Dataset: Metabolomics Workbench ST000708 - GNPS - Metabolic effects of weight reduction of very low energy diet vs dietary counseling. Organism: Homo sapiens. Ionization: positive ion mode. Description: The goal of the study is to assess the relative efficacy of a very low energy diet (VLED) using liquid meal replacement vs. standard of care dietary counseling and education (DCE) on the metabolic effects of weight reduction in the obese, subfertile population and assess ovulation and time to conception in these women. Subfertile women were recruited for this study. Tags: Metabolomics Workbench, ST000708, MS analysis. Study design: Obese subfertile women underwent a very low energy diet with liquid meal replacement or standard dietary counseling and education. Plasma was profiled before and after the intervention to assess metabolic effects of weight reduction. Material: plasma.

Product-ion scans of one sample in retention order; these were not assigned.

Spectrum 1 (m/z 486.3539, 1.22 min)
x <- c(88.1142, 100.1169, 427.1761, 469.1956, 484.7959, 486.3537)
intensity <- c(39, 4, 8, 5, 11, 100)

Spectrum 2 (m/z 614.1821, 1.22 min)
x <- c(227.2006, 271.2372, 496.1480, 555.1655, 597.4048, 597.4259, 614.1796)
intensity <- c(7, 1, 2, 11, 1, 2, 100)

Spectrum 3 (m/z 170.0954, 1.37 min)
x <- c(92.0518, 93.0589, 93.0736, 128.0668, 170.0940)
intensity <- c(5, 41, 11, 8, 100)

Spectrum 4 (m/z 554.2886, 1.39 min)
x <- c(413.2678, 413.2919, 554.2820)
intensity <- c(100, 9, 57)

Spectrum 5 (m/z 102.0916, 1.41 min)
x <- c(60.0476, 60.0842, 102.0930)
intensity <- c(100, 12, 74)

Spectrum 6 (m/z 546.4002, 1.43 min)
x <- c(133.0853, 184.0730, 247.2051, 291.2306, 335.2608, 403.2256, 403.2496, 426.1629, 529.3753, 546.3997)
intensity <- c(3, 11, 4, 7, 4, 6, 3, 14, 43, 100)

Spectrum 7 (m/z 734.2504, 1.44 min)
x <- c(616.1771, 638.1572, 674.2268, 734.2501)
intensity <- c(100, 12, 18, 9)

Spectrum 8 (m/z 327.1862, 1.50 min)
x <- c(98.9847, 152.0605, 153.0722, 174.9901, 215.0224, 250.9995, 251.0472, 267.1631, 327.1841)
intensity <- c(60, 7, 4, 29, 13, 39, 6, 100, 11)

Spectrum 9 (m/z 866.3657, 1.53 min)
x <- c(594.1688, 638.1554, 656.1697, 866.3650)
intensity <- c(7, 98, 12, 100)

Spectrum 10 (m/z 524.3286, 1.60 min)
x <- c(98.9768, 182.9963, 184.0727, 200.0609, 321.2127, 405.2322, 465.2521, 524.3289)
intensity <- c(3, 7, 20, 2, 21, 2, 39, 100)

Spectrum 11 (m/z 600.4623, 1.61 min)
x <- c(89.0590, 133.0857, 177.1071, 415.2636, 459.2381, 518.3057, 518.3270, 583.4203, 583.4498, 600.4644)
intensity <- c(2, 3, 3, 17, 3, 2, 7, 3, 9, 100)

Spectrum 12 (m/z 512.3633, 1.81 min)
x <- c(125.0008, 184.0730, 185.0772, 186.0780, 327.1997, 494.3453, 495.3864, 512.3606)
intensity <- c(2, 32, 13, 11, 3, 5, 3, 100)

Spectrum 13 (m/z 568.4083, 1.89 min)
x <- c(184.0722, 492.3428, 510.3554, 568.4054)
intensity <- c(12, 6, 100, 13)

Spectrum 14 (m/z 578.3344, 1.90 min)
x <- c(88.1132, 184.0722, 435.1598, 457.1878, 496.7349, 543.2845, 548.3031, 578.3347)
intensity <- c(17, 1, 7, 3, 12, 4, 35, 100)

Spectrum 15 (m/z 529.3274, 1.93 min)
x <- c(104.1076, 327.2905, 433.2661, 445.2099, 473.1389, 492.2689, 492.3497, 493.3539, 499.7930, 529.3272)
intensity <- c(9, 4, 3, 4, 6, 4, 14, 3, 6, 100)

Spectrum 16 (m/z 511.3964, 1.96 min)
x <- c(86.0965, 104.1071, 105.1106, 124.9993, 184.0730, 185.0757, 328.2929, 493.3481, 509.7335)
intensity <- c(5, 22, 6, 7, 100, 32, 6, 61, 5)

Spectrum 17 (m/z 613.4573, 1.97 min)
x <- c(104.1076, 473.2558, 511.3508, 512.3639, 530.1973, 551.3096, 553.2864, 553.3237, 582.2356, 613.4557)
intensity <- c(13, 4, 1, 5, 1, 2, 3, 1, 3, 100)

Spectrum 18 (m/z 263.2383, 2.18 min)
x <- c(82.9996, 95.0873, 101.0081, 101.9500, 143.0181, 143.0562, 162.0071, 203.0754, 203.1131, 263.2357)
intensity <- c(36, 14, 44, 23, 22, 100, 16, 25, 75, 58)

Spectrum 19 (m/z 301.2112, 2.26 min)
x <- c(132.9321, 132.9512, 180.9778, 188.9923, 241.0295, 241.0426, 283.1662, 284.2705, 284.2931, 301.2102)
intensity <- c(2, 2, 10, 2, 1, 1, 3, 3, 2, 100)

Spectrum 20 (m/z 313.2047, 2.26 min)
x <- c(91.0553, 149.0232, 205.0833, 205.0905, 295.1954)
intensity <- c(83, 100, 10, 9, 85)

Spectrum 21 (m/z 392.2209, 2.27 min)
x <- c(149.0244, 150.0245, 271.9381, 306.1306, 308.1625, 308.1875, 310.1699, 314.9401, 332.1566, 351.1951)
intensity <- c(42, 23, 10, 5, 12, 6, 100, 5, 5, 30)

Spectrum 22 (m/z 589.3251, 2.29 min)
x <- c(59.0646, 333.1747, 425.1764, 469.1533, 469.1768, 529.1566, 529.2354, 529.3351, 589.3274)
intensity <- c(9, 5, 11, 47, 6, 43, 12, 12, 100)

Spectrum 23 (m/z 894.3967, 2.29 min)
x <- c(521.1323, 594.1676, 638.1562, 656.1666, 894.3951)
intensity <- c(6, 11, 84, 5, 100)

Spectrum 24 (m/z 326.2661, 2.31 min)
x <- c(88.1144, 121.0994, 154.0889, 197.1350, 264.2715, 284.1545, 308.2576, 309.1601, 309.2136, 309.2313)
intensity <- c(82, 33, 31, 71, 33, 28, 100, 44, 71, 87)

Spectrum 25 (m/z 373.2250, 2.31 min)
x <- c(96.0873, 98.9768, 171.1234, 271.9406, 295.1813, 295.1962, 312.9688, 315.1642, 356.1089, 356.1185)
intensity <- c(7, 7, 9, 62, 13, 100, 8, 16, 28, 44)

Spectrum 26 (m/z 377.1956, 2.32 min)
x <- c(98.9756, 256.9651, 317.0210, 377.1971)
intensity <- c(7, 100, 7, 44)

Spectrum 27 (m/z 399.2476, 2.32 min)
x <- c(100.1153, 199.0717, 256.9681, 279.2098, 279.2171, 299.1642, 310.3102, 338.9697, 339.2466, 399.2489)
intensity <- c(11, 20, 29, 9, 10, 35, 8, 99, 10, 100)

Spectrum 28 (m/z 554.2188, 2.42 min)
x <- c(147.0219, 321.0290, 377.0906, 433.1535, 481.1297, 494.1691, 537.1915, 554.2206)
intensity <- c(7, 29, 71, 36, 12, 6, 100, 22)

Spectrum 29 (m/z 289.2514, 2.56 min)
x <- c(105.0705, 141.1028, 189.1199, 189.1293, 219.1707, 229.0452, 231.1717, 259.2049, 289.2496)
intensity <- c(1, 1, 5, 1, 7, 1, 19, 14, 100)

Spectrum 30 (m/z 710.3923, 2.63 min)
x <- c(74.0978, 525.1786, 525.4037, 581.2375, 637.3054, 650.1353, 710.3911)
intensity <- c(9, 2, 2, 6, 14, 41, 100)

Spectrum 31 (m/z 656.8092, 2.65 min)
x <- c(581.2408, 582.2457, 583.2428, 584.2419, 637.3024, 638.2975, 639.3082, 640.3105, 654.3253, 656.8058)
intensity <- c(41, 13, 35, 13, 100, 10, 98, 49, 13, 24)

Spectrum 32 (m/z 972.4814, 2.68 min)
x <- c(581.2348, 637.3022, 638.3051, 654.3288, 972.4771)
intensity <- c(18, 100, 11, 26, 16)

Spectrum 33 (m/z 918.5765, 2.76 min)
x <- c(282.2700, 525.1838, 581.2402, 637.3027, 637.3292, 918.5700)
intensity <- c(5, 14, 45, 100, 21, 98)

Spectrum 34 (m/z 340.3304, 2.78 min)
x <- c(59.0633, 88.1141, 102.0910, 158.9952, 282.2816, 305.2504, 305.2663, 323.2004, 323.2922, 340.3336)
intensity <- c(100, 6, 9, 6, 13, 9, 10, 12, 8, 53)

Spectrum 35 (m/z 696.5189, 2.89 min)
x <- c(309.2772, 581.5408, 636.1533, 679.4808, 679.5018, 696.5268)
intensity <- c(50, 6, 4, 3, 11, 100)

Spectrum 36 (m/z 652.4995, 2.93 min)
x <- c(309.2794, 579.2394, 635.2944, 635.3179, 635.3839, 635.4739, 652.4990)
intensity <- c(57, 3, 3, 2, 3, 19, 100)

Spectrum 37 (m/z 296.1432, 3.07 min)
x <- c(88.0777, 149.0224, 166.0070, 184.0189, 212.1385, 240.0821, 254.1538, 279.1592, 279.1783, 296.1430)
intensity <- c(25, 100, 43, 41, 16, 42, 18, 37, 23, 70)

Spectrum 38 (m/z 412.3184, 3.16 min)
x <- c(100.1117, 107.0719, 275.2562, 330.2487, 351.3103, 352.3128, 377.3416, 395.2696, 395.3719, 412.3215)
intensity <- c(22, 6, 59, 19, 19, 100, 7, 13, 15, 24)

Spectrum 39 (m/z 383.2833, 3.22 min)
x <- c(323.2242)
intensity <- c(100)

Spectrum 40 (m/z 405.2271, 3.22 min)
x <- c(323.2129, 323.2263, 323.2408, 327.2817, 405.2311)
intensity <- c(2, 10, 4, 2, 100)

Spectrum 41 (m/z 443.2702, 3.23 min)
x <- c(309.2064, 323.2251, 341.2320, 383.2482, 383.2810, 443.2690)
intensity <- c(33, 100, 5, 14, 6, 34)

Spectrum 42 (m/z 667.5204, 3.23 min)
x <- c(309.2094, 323.2259, 365.2476, 383.2369, 383.2513, 383.2795, 607.4996, 667.5160)
intensity <- c(19, 13, 1, 2, 1, 1, 10, 100)

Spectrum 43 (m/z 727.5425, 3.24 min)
x <- c(309.2105, 323.2262, 383.2497, 443.2690, 607.4958, 667.5172, 727.5378)
intensity <- c(12, 10, 5, 18, 10, 100, 9)

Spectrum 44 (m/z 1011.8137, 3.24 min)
x <- c(309.2061, 653.4979, 667.5110, 727.5350, 1011.8030)
intensity <- c(7, 5, 98, 9, 100)

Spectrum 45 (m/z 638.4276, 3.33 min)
x <- c(59.0632, 353.1899, 525.2368, 578.1856, 582.2628, 638.4288)
intensity <- c(19, 5, 1, 2, 9, 100)

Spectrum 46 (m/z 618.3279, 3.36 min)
x <- c(498.1801, 499.1607, 500.1505, 545.1492, 557.1702, 558.1672, 559.1633, 601.3574, 618.3300)
intensity <- c(3, 4, 7, 2, 3, 6, 44, 2, 100)

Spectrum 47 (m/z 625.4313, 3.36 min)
x <- c(207.0343, 221.0789, 521.1887, 521.2133, 527.3801, 565.2269, 625.4374)
intensity <- c(4, 3, 12, 11, 31, 2, 100)

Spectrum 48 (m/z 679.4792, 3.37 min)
x <- c(100.1142, 184.0687, 560.1635, 617.1841, 617.2104, 618.1664, 618.2172, 619.1885, 679.4693)
intensity <- c(7, 9, 7, 14, 4, 11, 4, 100, 90)

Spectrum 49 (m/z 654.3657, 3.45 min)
x <- c(353.1891, 581.2780, 637.3349, 654.3633)
intensity <- c(5, 11, 100, 15)

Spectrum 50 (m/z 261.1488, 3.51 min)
x <- c(98.9741, 99.9775, 99.9847, 139.9985, 141.0003, 141.0406, 158.9954, 159.0275, 160.0356, 201.0659)
intensity <- c(100, 23, 19, 27, 14, 16, 19, 13, 27, 17)

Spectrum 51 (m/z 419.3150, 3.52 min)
x <- c(71.0856, 85.1039, 127.1452, 149.0243, 256.9854, 298.9542, 336.1621, 419.3102)
intensity <- c(5, 5, 12, 100, 9, 27, 7, 94)

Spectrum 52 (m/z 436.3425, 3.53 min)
x <- c(149.0221, 167.0312, 213.9369, 261.1484, 271.9711, 279.1620, 391.2847, 419.3082, 436.3378)
intensity <- c(76, 17, 4, 3, 6, 17, 76, 6, 100)

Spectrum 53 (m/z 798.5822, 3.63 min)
x <- c(149.0229, 167.0334, 279.1570, 391.2833, 798.5764)
intensity <- c(22, 7, 9, 100, 15)

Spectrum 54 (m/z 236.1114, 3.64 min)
x <- c(86.0957, 113.0608, 115.9596, 123.0564, 158.0042, 159.0643, 180.1078, 183.0971, 219.0835, 219.1066)
intensity <- c(7, 14, 6, 10, 23, 100, 17, 6, 7, 10)

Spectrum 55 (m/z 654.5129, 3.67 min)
x <- c(311.2930, 542.1618, 581.2401, 598.2005, 637.3032, 637.4837, 654.5125)
intensity <- c(75, 5, 13, 5, 25, 20, 100)

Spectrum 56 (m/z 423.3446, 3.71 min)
x <- c(149.0267, 214.9897, 215.0138, 217.9321, 257.0071, 257.0388, 300.9937, 301.0460, 319.0295, 363.0214)
intensity <- c(20, 100, 35, 15, 16, 15, 18, 13, 28, 43)

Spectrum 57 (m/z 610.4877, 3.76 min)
x <- c(221.1016, 311.2942, 355.0632, 400.9628, 593.4556, 593.4818, 610.4841)
intensity <- c(7, 61, 6, 4, 10, 10, 100)

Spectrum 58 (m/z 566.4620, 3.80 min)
x <- c(311.2941, 549.4363, 566.4612)
intensity <- c(100, 24, 72)

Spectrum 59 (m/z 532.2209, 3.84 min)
x <- c(147.1122, 165.0243, 229.0089, 365.9568, 403.2313, 417.1587, 515.3565, 532.2285)
intensity <- c(2, 3, 3, 5, 17, 55, 12, 100)

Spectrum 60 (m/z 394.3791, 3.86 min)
x <- c(59.0629, 71.0875, 149.0224, 150.0259, 151.0262, 152.0292, 169.0370, 377.2694, 377.3276, 394.3777)
intensity <- c(99, 11, 60, 90, 80, 28, 13, 12, 23, 100)

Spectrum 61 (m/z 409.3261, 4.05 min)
x <- c(149.0228, 150.0260, 167.0329, 168.0354, 279.1627, 280.1613, 392.2885, 409.3279)
intensity <- c(100, 50, 10, 7, 5, 8, 77, 89)

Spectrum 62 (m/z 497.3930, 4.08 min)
x <- c(59.0638, 332.9217, 376.9946, 377.2049, 377.2646, 415.2608, 415.2834, 453.2584, 480.4056, 497.3967)
intensity <- c(38, 21, 22, 22, 37, 15, 100, 8, 8, 93)

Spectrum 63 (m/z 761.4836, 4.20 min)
x <- c(219.1732, 744.4559, 761.4813)
intensity <- c(77, 10, 100)

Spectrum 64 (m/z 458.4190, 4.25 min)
x <- c(88.1129, 155.0349, 173.0429, 395.3614, 397.3018, 398.2981, 398.3125, 440.3165, 441.3887, 458.4191)
intensity <- c(100, 5, 8, 9, 20, 50, 17, 7, 6, 81)

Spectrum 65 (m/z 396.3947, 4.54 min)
x <- c(59.0629, 321.3170, 338.3399, 396.3947)
intensity <- c(100, 9, 40, 78)

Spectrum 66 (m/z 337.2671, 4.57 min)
x <- c(84.0849, 127.0875, 149.1042, 195.1160, 216.9522, 254.1529, 256.9656, 276.9987, 295.1405, 337.2638)
intensity <- c(16, 15, 21, 41, 100, 64, 30, 17, 70, 62)

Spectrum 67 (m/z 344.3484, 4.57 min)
x <- c(98.9847, 152.0635, 174.9906, 215.0261, 250.9979, 327.0079, 327.0787, 344.3502)
intensity <- c(7, 2, 6, 4, 5, 11, 51, 100)

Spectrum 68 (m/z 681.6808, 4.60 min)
x <- c(344.3538, 608.3836, 664.4445, 664.4750)
intensity <- c(100, 6, 5, 16)

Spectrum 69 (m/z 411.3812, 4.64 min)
x <- c(67.0561, 88.1137, 109.1015, 127.1110, 267.2666, 351.2552, 393.3682, 394.2860, 411.3827)
intensity <- c(6, 7, 55, 10, 5, 5, 12, 2, 100)

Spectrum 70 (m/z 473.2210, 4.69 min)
x <- c(147.0196, 305.0320, 361.0965, 417.1584, 473.2199)
intensity <- c(10, 4, 10, 100, 50)

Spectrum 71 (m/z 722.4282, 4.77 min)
x <- c(102.1288, 509.1863, 565.2493, 621.3115, 722.4278)
intensity <- c(22, 4, 3, 58, 100)

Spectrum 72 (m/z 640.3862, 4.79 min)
x <- c(455.1277, 510.1867, 511.1905, 566.2488, 567.2531, 623.3147)
intensity <- c(4, 10, 19, 4, 18, 100)

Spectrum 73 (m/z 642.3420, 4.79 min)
x <- c(512.1934, 513.1962, 568.2663, 569.2507, 625.3168, 642.3440)
intensity <- c(9, 14, 5, 14, 100, 14)

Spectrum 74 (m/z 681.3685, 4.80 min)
x <- c(335.1760, 453.1215, 509.1837, 565.2446, 621.3079, 681.3694)
intensity <- c(5, 6, 24, 21, 100, 11)

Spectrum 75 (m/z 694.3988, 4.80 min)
x <- c(74.0984, 335.1767, 509.1934, 565.2442, 579.5364, 621.3101, 621.3686, 677.5153, 677.5392, 694.3980)
intensity <- c(9, 1, 2, 1, 16, 16, 1, 2, 1, 100)

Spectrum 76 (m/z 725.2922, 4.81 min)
x <- c(624.3131, 643.2914, 684.2267, 684.2593)
intensity <- c(6, 100, 4, 4)

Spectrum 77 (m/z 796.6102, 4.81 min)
x <- c(184.0772, 199.1683, 227.2048, 255.2311, 613.4831, 796.6100)
intensity <- c(3, 1, 10, 5, 2, 100)

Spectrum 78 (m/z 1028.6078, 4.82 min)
x <- c(509.1831, 565.2436, 621.3088, 638.3344, 1028.6128)
intensity <- c(5, 9, 100, 42, 16)

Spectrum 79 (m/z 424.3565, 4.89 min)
x <- c(133.0869, 239.1492, 259.9837, 323.2338, 325.3211, 364.3476, 407.2798, 407.3144, 407.3528, 424.3596)
intensity <- c(11, 58, 22, 7, 14, 17, 6, 15, 15, 100)

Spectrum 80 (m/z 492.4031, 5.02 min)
x <- c(100.1134, 101.1137, 102.1289, 251.0510, 307.1063, 363.1736, 419.2366, 475.2954, 492.3996)
intensity <- c(5, 5, 100, 5, 6, 18, 17, 25, 59)

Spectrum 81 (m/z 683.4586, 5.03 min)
x <- c(59.0611, 409.2489, 545.2937, 623.1887, 623.3067, 623.3243)
intensity <- c(48, 85, 56, 45, 15, 100)

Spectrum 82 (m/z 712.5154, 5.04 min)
x <- c(88.1117, 107.9840, 597.4796, 652.1534, 712.5127)
intensity <- c(6, 2, 26, 32, 100)

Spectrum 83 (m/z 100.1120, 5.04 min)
x <- c(55.0578, 58.0666, 83.0876, 100.1142)
intensity <- c(100, 4, 73, 77)

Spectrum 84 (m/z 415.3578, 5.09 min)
x <- c(88.1150, 151.0743, 177.0946, 191.1079, 205.1250, 219.1373, 295.1913, 341.3063, 355.0245, 415.3600)
intensity <- c(9, 45, 16, 19, 14, 5, 8, 10, 4, 100)

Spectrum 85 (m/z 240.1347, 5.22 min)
x <- c(85.0401, 127.0856, 128.0305, 149.0197, 177.0605, 198.0918, 198.1212, 223.1658, 240.1350)
intensity <- c(42, 79, 4, 5, 4, 10, 11, 9, 100)

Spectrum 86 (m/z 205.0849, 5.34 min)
x <- c(63.9325, 84.9952, 103.0008, 119.9810, 127.9561, 145.0497, 163.9688, 170.9616, 187.9916, 188.0961)
intensity <- c(16, 16, 24, 26, 44, 21, 100, 31, 16, 32)

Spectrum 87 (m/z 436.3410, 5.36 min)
x <- c(71.0872, 149.0236, 167.0353, 261.1489, 275.1654, 279.1671, 391.2846, 419.2900, 419.3218, 436.3383)
intensity <- c(5, 70, 13, 5, 5, 5, 65, 9, 12, 100)

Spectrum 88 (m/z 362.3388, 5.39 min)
x <- c(83.0910, 84.0813, 163.0731, 164.0749, 165.0944, 241.0000, 241.9896, 327.2483, 345.2531, 362.3375)
intensity <- c(1, 1, 2, 1, 3, 10, 11, 7, 5, 100)

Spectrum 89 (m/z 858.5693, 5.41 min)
x <- c(59.0622, 207.9987, 283.0212, 413.2708, 673.4993, 711.4147, 798.4377, 798.4955, 858.5603)
intensity <- c(4, 2, 4, 3, 5, 1, 5, 1, 100)

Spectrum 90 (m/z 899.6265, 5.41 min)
x <- c(100.1109, 100.1267, 574.2762, 621.3114, 627.5488, 681.3036, 711.5352, 839.5229, 899.6188)
intensity <- c(9, 2, 4, 6, 9, 1, 2, 5, 100)

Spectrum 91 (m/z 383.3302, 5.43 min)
x <- c(331.3374, 349.3445, 366.3729, 383.3310)
intensity <- c(5, 10, 100, 72)

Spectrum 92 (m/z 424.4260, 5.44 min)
x <- c(59.0607, 89.0625, 100.1205, 162.9471, 239.1516, 364.2558, 364.2805, 407.3309, 407.3812, 424.4253)
intensity <- c(98, 11, 10, 36, 49, 90, 36, 32, 19, 100)

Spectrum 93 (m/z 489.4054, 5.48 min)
x <- c(59.0648, 59.0716, 204.9784, 472.3159, 472.3465, 489.4035)
intensity <- c(11, 2, 8, 3, 3, 100)

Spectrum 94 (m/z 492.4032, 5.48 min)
x <- c(100.1131, 102.1275, 251.0442, 307.1075, 363.1685, 419.2332, 429.3698, 429.3862, 475.3001, 492.4074)
intensity <- c(9, 89, 10, 13, 26, 19, 9, 7, 39, 100)

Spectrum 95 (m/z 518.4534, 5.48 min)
x <- c(88.1130, 100.1104, 431.3561, 518.4562)
intensity <- c(43, 2, 9, 100)

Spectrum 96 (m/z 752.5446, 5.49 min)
x <- c(146.9825, 547.4731, 569.4545, 693.4471)
intensity <- c(11, 21, 76, 100)

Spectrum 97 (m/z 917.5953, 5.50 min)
x <- c(217.1544, 219.1727, 468.2230, 469.3716, 470.3739, 471.3723, 524.2899, 631.3149, 770.5250, 917.5970)
intensity <- c(9, 35, 7, 20, 37, 20, 12, 11, 8, 100)

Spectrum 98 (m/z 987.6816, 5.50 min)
x <- c(88.1127, 219.1837, 752.5246, 829.5217, 829.5908, 987.6848)
intensity <- c(4, 4, 27, 10, 10, 100)

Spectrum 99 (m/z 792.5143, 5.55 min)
x <- c(184.0689, 310.2722, 385.2720, 408.2755, 409.1702, 490.2922, 733.3931, 752.5154, 753.5157, 792.5203)
intensity <- c(2, 3, 19, 2, 2, 12, 2, 4, 4, 100)

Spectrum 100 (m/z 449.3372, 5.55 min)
x <- c(59.0627, 150.0252, 350.3493, 449.3349)
intensity <- c(100, 4, 17, 96)

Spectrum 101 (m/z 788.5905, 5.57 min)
x <- c(184.0743, 602.5237, 603.5251, 730.5339, 788.5859)
intensity <- c(12, 7, 22, 100, 21)

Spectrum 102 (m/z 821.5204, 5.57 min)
x <- c(569.4262, 614.5070, 617.1653, 693.4578, 730.5511, 731.5472, 734.4035, 736.6524, 752.5021, 821.5230)
intensity <- c(4, 4, 4, 3, 23, 3, 5, 3, 13, 100)

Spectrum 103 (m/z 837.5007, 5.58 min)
x <- c(569.4488, 651.5351, 652.5381, 693.4380, 752.5199, 837.5125)
intensity <- c(3, 4, 44, 7, 45, 100)

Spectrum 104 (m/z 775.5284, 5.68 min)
x <- c(339.2869, 476.3132, 476.3348, 502.3258, 590.5219, 616.1766, 715.2913, 715.4763, 717.5876, 775.5313)
intensity <- c(24, 8, 3, 13, 61, 31, 5, 6, 3, 100)

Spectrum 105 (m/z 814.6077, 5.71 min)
x <- c(184.0727, 756.5525, 814.6009)
intensity <- c(10, 100, 23)

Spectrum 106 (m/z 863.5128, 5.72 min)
x <- c(595.4681, 719.4615, 778.5335, 803.5471, 863.5096)
intensity <- c(7, 14, 57, 3, 100)

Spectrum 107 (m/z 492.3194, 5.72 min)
x <- c(101.1168, 102.1283, 149.0335, 251.0479, 307.1093, 363.1679, 363.1862, 419.2366, 475.2989, 492.3234)
intensity <- c(18, 100, 8, 6, 39, 30, 29, 83, 99, 16)

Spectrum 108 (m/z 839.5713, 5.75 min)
x <- c(579.5352, 781.5586, 822.5494, 839.5817)
intensity <- c(100, 18, 12, 19)

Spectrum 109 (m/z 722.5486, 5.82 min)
x <- c(280.2620, 462.7916, 502.4987, 520.5131, 631.0201, 682.4525, 693.0128, 693.5148, 720.2403, 722.5475)
intensity <- c(1, 1, 8, 10, 1, 5, 6, 1, 3, 100)

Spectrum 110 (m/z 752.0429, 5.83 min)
x <- c(184.0746, 542.4887, 569.4543, 595.4570, 595.4756, 666.4814, 719.4698, 725.5522, 726.5499, 752.0465)
intensity <- c(4, 23, 5, 5, 8, 20, 16, 100, 16, 37)

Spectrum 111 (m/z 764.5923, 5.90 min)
x <- c(184.0729, 579.5308, 617.1854, 623.4930, 706.5355)
intensity <- c(100, 6, 14, 12, 98)

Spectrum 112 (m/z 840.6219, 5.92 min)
x <- c(184.0737, 655.5530, 782.5701, 840.6174)
intensity <- c(12, 4, 100, 26)

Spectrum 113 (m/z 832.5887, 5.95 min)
x <- c(184.0734, 745.4771, 745.5471, 814.6052, 832.5981)
intensity <- c(13, 7, 1, 1, 100)

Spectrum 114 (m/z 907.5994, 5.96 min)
x <- c(343.3039, 627.5389, 628.5326, 628.5579, 629.5427, 630.5475, 847.4684, 890.5486, 890.5724, 907.5895)
intensity <- c(6, 14, 40, 13, 44, 100, 7, 11, 30, 44)

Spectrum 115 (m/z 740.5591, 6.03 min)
x <- c(184.0729, 599.5033, 740.5527)
intensity <- c(19, 42, 100)

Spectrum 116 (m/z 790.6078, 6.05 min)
x <- c(184.0720, 369.3516, 603.5318, 604.5372, 605.5398, 649.5178, 732.5521)
intensity <- c(24, 6, 14, 20, 100, 45, 76)

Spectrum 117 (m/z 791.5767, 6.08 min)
x <- c(184.0718, 185.0753, 370.3527, 604.5394, 605.5386, 606.5413, 650.5228, 732.5715, 733.5619, 791.5764)
intensity <- c(15, 2, 1, 1, 2, 4, 9, 1, 10, 100)

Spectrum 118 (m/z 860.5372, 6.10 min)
x <- c(207.9959, 518.3231, 653.5435, 675.5244, 756.5241, 756.5634, 759.5665, 759.5879, 800.5833, 860.5419)
intensity <- c(5, 4, 10, 11, 6, 8, 4, 4, 7, 100)
